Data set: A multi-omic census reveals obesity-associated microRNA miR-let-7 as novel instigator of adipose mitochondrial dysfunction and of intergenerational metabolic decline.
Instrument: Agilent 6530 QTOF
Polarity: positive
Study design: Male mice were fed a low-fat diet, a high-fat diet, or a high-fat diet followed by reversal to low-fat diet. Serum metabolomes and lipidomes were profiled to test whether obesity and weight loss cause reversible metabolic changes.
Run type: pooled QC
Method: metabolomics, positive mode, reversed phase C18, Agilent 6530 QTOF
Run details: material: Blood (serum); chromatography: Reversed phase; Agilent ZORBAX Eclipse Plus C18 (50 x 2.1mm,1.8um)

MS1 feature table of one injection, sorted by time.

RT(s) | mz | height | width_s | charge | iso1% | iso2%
578 | 248.8631 | 1.8e3 | 9 | - | - | -
578 | 80.9436 | 9.6e2 | 18 | - | - | -
580 | 278.1483 | 1.4e3 | 9 | - | - | -
580 | 297.8813 | 1.3e3 | 15 | - | - | -
580 | 244.8665 | 1.2e3 | 11 | - | - | -
580 | 313.9271 | 1.0e3 | 14 | - | - | -
580 | 125.4613 | 9.8e2 | 11 | - | - | -
580 | 329.9152 | 9.6e2 | 13 | - | - | -
582 | 300.9070 | 1.2e3 | 13 | - | - | -
582 | 297.8884 | 1.1e3 | 17 | - | - | -
582 | 404.8177 | 9.9e2 | 15 | - | - | -
582 | 87.9311 | 8.2e2 | 12 | - | - | -
585 | 98.0503 | 1.5e3 | 15 | - | - | -
585 | 123.9650 | 1.4e3 | 13 | - | - | -
585 | 83.9409 | 1.3e3 | 27 | - | - | -
585 | 123.0520 | 1.2e3 | 18 | - | - | -
585 | 115.9744 | 1.0e3 | 8 | - | - | -
585 | 261.8910 | 8.1e2 | 13 | - | - | -
585 | 82.9412 | 6.2e2 | 19 | - | - | -
585 | 68.4951 | 4.1e2 | 18 | - | - | -
586 | 129.9343 | 1.7e3 | 8 | - | - | -
586 | 196.9925 | 1.2e3 | 12 | - | - | -
586 | 114.9642 | 8.1e2 | 9 | - | - | -
586 | 394.7891 | 6.0e2 | 11 | - | - | -
586 | 292.8767 | 5.2e2 | 6 | - | - | -
589 | 67.9356 | 1.9e3 | 15 | - | - | -
589 | 71.9307 | 1.0e3 | 18 | - | - | -
589 | 193.9913 | 9.6e2 | 10 | - | - | -
589 | 359.8218 | 9.2e2 | 10 | - | - | -
589 | 420.7953 | 6.8e2 | 10 | - | - | -
589 | 72.9871 | 6.3e2 | 13 | - | - | -
589 | 218.8651 | 5.5e2 | 14 | - | - | -
589 | 106.9673 | 4.8e2 | 12 | - | - | -
589 | 73.9439 | 4.6e2 | 13 | - | - | -
589 | 70.9421 | 4.4e2 | 11 | - | - | -
589 | 120.9687 | 1.2e3 | 15 | - | - | -
589 | 242.8923 | 1.1e3 | 8 | - | - | -
589 | 100.1854 | 9.9e2 | 15 | - | - | -
589 | 67.9966 | 8.5e2 | 11 | - | - | -
589 | 284.9017 | 7.2e2 | 8 | - | - | -
